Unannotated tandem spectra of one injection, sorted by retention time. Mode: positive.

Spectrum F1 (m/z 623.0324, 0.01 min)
S [above 25% of base peak]: 477.986 540.004 558.015 623.032
M [5-25%]: 331.943 351.951 393.963 413.969 415.965 455.982 457.978 475.989 541.007
W [below 5%]: 287.934 289.929 353.946 478.983 559.018

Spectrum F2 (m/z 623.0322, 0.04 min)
S [above 25% of base peak]: 477.985 540.004 558.015 623.032
M [5-25%]: 289.929 331.943 351.950 393.963 413.971 415.966 455.982 457.978 475.989 541.006
W [below 5%]: 290.915 291.925 329.947 353.947 373.954 395.959 478.983

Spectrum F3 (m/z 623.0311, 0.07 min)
S [above 25% of base peak]: 477.984 540.004 558.015 623.031
M [5-25%]: 289.930 331.944 351.951 393.963 413.971 415.966 455.982 457.976 475.990 541.007
W [below 5%]: 269.922 329.947 353.945 373.954 395.959

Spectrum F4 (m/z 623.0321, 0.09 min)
S [above 25% of base peak]: 477.985 540.004 558.015 623.032
M [5-25%]: 331.943 351.950 393.963 413.969 415.965 455.983 457.978 475.989 541.007
W [below 5%]: 289.930 353.946 373.955 395.959 478.984

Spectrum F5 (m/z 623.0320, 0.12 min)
S [above 25% of base peak]: 477.985 540.004 558.015 623.032
M [5-25%]: 331.944 351.950 393.963 413.970 415.966 455.983 475.989 541.007
W [below 5%]: 269.923 287.933 289.931 373.956 395.960 457.979

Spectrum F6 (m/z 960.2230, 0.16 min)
S [above 25% of base peak]: 339.182 341.197 644.012
M [5-25%]: 340.185 342.202 343.213 357.193 645.010

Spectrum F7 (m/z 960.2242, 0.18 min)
S [above 25% of base peak]: 339.182 341.198 644.011
M [5-25%]: 340.188 342.203 343.211 357.191 622.027 645.013
W [below 5%]: 358.199 646.022

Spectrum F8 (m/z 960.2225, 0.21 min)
S [above 25% of base peak]: 339.184 341.198 644.011
M [5-25%]: 340.187 342.202 343.215 357.194 645.013

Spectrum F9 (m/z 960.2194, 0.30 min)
S [above 25% of base peak]: 339.183 341.197 644.011
M [5-25%]: 340.185 342.201 343.214 357.197 622.041 645.015
W [below 5%]: 358.196

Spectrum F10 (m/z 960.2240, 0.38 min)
S [above 25% of base peak]: 339.184 341.197 644.011
M [5-25%]: 340.187 342.205 343.210 357.196 645.013
W [below 5%]: 358.198 622.029

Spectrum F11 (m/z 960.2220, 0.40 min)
S [above 25% of base peak]: 339.183 341.198 644.012
M [5-25%]: 340.185 342.200 343.215 357.192 622.021 645.011
W [below 5%]: 337.161

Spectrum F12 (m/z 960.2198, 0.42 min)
S [above 25% of base peak]: 339.182 341.197 644.012
M [5-25%]: 340.184 342.203 343.215 357.193 622.040 645.021
W [below 5%]: 327.225 358.201 646.014

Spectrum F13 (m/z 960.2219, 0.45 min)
S [above 25% of base peak]: 339.182 341.199 644.011
M [5-25%]: 340.187 342.201 343.214 357.197 645.010
W [below 5%]: 358.194 622.031 646.010

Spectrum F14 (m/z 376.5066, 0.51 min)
S [above 25% of base peak]: 115.930 134.937 135.055 161.111 167.004 174.112 281.178 331.150 339.184 357.185 359.173 360.175
M [5-25%]: 130.971 133.081 147.093 148.996 157.074

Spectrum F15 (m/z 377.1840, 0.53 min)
S [above 25% of base peak]: 377.185
M [5-25%]: 115.932 123.970 130.974 193.104 241.880 339.190 359.175
W [below 5%]: 107.054 111.016 145.075 147.056 147.093 148.988 149.927 166.998 201.110 211.126 218.923 232.903 247.915 267.934 289.127 289.936 290.134 357.190 375.214

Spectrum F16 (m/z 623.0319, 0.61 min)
S [above 25% of base peak]: 477.985 540.004 558.015 623.031
M [5-25%]: 289.931 331.943 351.950 393.962 413.970 415.966 455.982 457.978 475.990 541.005
W [below 5%]: 269.921 353.946

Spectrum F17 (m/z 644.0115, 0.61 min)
S [above 25% of base peak]: 327.220 602.020 644.010
M [5-25%]: 325.203 328.231 339.182 341.199 342.201 518.012 603.026 622.030
W [below 5%]: 214.898 322.117 326.205 340.185 477.978 503.079 582.013 637.972

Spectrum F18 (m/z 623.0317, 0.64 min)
S [above 25% of base peak]: 477.985 540.004 558.015 623.031
M [5-25%]: 289.930 331.943 351.950 393.963 413.969 415.965 455.982 475.990 541.006
W [below 5%]: 457.979 478.977

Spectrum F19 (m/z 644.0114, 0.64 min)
S [above 25% of base peak]: 327.218 602.029 644.010
M [5-25%]: 325.202 328.227 329.201 331.104 339.185 341.197 343.208 518.014 582.004
W [below 5%]: 326.991 327.180 331.140 331.948 333.147 340.185 388.822 443.835 637.972

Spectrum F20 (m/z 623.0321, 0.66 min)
S [above 25% of base peak]: 477.985 540.005 623.032
M [5-25%]: 289.930 331.944 351.950 393.963 413.970 415.965 455.982 457.978 475.990 541.006 558.015
W [below 5%]: 269.923 290.914 291.926 478.983

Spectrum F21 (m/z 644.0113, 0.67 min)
S [above 25% of base peak]: 327.219 602.021 644.012
M [5-25%]: 325.203 326.206 328.222 339.182 340.188 341.201 343.213 517.998 562.008 622.026
W [below 5%]: 236.087 318.780 327.182 329.127 398.901 431.169 454.432

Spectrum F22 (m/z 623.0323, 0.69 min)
S [above 25% of base peak]: 477.985 540.004 558.015 623.032
M [5-25%]: 289.931 331.943 351.950 393.963 413.971 415.965 455.982 457.978 475.989 541.006
W [below 5%]: 329.948 333.938 353.946 373.956 395.959 478.982

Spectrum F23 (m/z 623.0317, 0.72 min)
S [above 25% of base peak]: 477.985 540.004 558.016 623.031
M [5-25%]: 289.929 331.944 351.950 393.962 413.971 415.966 455.982 457.979 475.990 541.005
W [below 5%]: 287.934 353.945 395.960

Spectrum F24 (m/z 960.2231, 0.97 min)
S [above 25% of base peak]: 339.183 341.197 644.011
M [5-25%]: 340.185 342.195 343.216 357.197 645.009
W [below 5%]: 337.164 358.199

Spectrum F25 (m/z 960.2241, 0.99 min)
S [above 25% of base peak]: 339.184 341.196 644.011
M [5-25%]: 340.185 342.205 357.193 645.023
W [below 5%]: 343.214 622.025 646.020

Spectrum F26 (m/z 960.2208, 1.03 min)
S [above 25% of base peak]: 339.183 341.199 644.012
M [5-25%]: 340.187 342.201 343.212 357.194 645.022
W [below 5%]: 621.998

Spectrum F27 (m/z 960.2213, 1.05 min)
S [above 25% of base peak]: 339.182 341.201 644.011
M [5-25%]: 340.186 342.200 357.197 645.019
W [below 5%]: 337.169 343.217

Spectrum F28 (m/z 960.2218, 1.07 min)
S [above 25% of base peak]: 339.184 341.199 644.010
M [5-25%]: 340.184 342.202 343.215 357.194 645.018
W [below 5%]: 325.207 358.204 623.049

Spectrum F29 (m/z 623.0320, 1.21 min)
S [above 25% of base peak]: 477.985 540.004 558.015 623.032
M [5-25%]: 289.929 331.943 351.950 393.964 413.970 415.965 455.983 457.979 475.989 541.006
W [below 5%]: 353.947 395.958 478.985

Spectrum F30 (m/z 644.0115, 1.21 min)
S [above 25% of base peak]: 327.219 602.023 644.009
M [5-25%]: 115.012 323.184 325.201 327.185 328.228 329.124 339.186 340.177 341.197 343.223 436.856 455.987 456.991 500.147 518.010 582.019 622.037 641.351

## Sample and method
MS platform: maXis
Sample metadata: method: C18 reverse phase, ESI positive, maXis; run type: standard; extract: dichloromethane-methanol (1:1)
Project: Sarcophyton coral samples from Palau
